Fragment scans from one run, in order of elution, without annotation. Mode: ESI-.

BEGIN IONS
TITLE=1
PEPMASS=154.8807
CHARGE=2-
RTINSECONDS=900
94.925 100
96.922 49
END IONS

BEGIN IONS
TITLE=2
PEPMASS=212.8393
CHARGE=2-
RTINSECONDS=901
92.928 25
94.925 100
96.922 24
END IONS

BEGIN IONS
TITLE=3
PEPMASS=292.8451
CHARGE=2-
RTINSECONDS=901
92.928 99
94.925 100
152.884 7
END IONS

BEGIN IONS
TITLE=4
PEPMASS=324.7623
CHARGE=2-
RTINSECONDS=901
92.928 100
150.887 19
208.845 4
END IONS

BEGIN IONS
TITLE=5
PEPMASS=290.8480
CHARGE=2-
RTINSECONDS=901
92.928 100
150.887 5
END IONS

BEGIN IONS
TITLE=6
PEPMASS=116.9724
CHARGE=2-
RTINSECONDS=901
59.013 100
73.029 39
116.973 13
END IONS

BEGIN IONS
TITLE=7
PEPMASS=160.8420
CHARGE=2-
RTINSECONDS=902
91.633 1
92.928 1
160.842 100
END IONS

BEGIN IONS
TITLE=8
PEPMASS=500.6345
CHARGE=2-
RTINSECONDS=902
92.928 100
94.925 29
150.887 41
152.884 23
208.845 21
210.842 15
266.804 11
268.801 14
END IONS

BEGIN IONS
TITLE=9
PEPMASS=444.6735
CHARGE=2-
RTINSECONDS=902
92.928 100
94.925 80
96.922 6
150.887 23
152.884 33
154.881 7
208.845 7
210.842 19
212.839 8
268.801 8
270.798 6
END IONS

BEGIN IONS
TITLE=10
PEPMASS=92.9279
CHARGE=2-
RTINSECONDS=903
92.928 100
END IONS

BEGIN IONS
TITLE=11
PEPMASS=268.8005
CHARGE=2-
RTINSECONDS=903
92.928 100
94.925 66
150.887 5
152.884 8
END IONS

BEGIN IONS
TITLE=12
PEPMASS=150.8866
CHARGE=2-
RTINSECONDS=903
92.928 100
END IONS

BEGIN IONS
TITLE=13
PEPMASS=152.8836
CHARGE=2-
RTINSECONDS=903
92.928 52
94.925 100
END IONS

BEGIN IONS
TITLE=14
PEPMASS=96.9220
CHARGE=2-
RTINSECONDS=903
96.922 100
END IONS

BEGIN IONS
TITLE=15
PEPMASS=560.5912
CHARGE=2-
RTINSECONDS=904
92.928 100
94.925 57
150.887 37
152.884 36
154.881 5
208.845 25
210.842 39
212.839 10
266.804 23
268.801 54
270.798 21
END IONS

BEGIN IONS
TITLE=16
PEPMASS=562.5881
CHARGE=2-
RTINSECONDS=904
92.928 100
94.925 99
96.922 15
150.887 30
152.884 52
154.881 17
208.845 16
210.842 46
212.839 29
266.804 11
268.801 58
270.798 56
272.795 12
END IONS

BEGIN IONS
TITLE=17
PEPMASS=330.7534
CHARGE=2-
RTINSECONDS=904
92.928 33
94.925 100
96.922 34
152.884 15
154.881 15
END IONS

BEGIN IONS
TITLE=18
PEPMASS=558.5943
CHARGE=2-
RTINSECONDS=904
92.928 100
94.925 25
150.887 39
152.884 18
208.845 33
210.842 21
266.804 37
268.801 38
END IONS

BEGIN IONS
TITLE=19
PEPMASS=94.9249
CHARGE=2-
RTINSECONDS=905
94.925 100
END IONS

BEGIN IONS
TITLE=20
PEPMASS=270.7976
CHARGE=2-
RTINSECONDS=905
92.928 53
94.925 100
96.922 18
152.884 8
END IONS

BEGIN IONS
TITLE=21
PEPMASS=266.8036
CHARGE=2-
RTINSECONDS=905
92.928 100
150.887 8
END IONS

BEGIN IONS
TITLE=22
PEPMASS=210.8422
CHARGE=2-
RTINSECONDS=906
92.928 100
94.925 99
END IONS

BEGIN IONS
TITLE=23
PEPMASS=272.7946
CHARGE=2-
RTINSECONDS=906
92.928 17
94.925 100
96.922 49
154.881 7
END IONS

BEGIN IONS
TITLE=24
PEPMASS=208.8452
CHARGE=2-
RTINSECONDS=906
59.013 6
92.928 100
164.941 5
END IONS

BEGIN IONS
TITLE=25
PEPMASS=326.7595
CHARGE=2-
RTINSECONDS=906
92.928 100
94.925 51
150.887 15
152.884 15
210.842 4
END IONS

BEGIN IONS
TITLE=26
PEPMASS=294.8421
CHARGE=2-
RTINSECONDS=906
92.928 26
94.925 100
96.922 25
END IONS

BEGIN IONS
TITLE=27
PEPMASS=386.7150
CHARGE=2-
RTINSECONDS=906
92.928 97
94.925 100
96.922 11
150.887 18
152.884 31
154.881 8
210.842 8
END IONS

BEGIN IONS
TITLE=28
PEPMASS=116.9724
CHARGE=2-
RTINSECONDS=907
59.013 100
73.029 6
116.973 13
END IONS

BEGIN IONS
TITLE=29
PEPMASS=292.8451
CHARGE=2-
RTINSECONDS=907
92.928 100
94.925 100
152.884 7
END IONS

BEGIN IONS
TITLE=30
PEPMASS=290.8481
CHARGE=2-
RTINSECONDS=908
92.928 100
150.887 5
END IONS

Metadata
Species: Mus musculus
MS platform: Thermo Exactive Plus Orbitrap
Treatment: cystine starvation plus LPS
Material: bone marrow-derived macrophages
Genotype: wild type
Time: 9 h
Method: HILIC, negative mode
Sample: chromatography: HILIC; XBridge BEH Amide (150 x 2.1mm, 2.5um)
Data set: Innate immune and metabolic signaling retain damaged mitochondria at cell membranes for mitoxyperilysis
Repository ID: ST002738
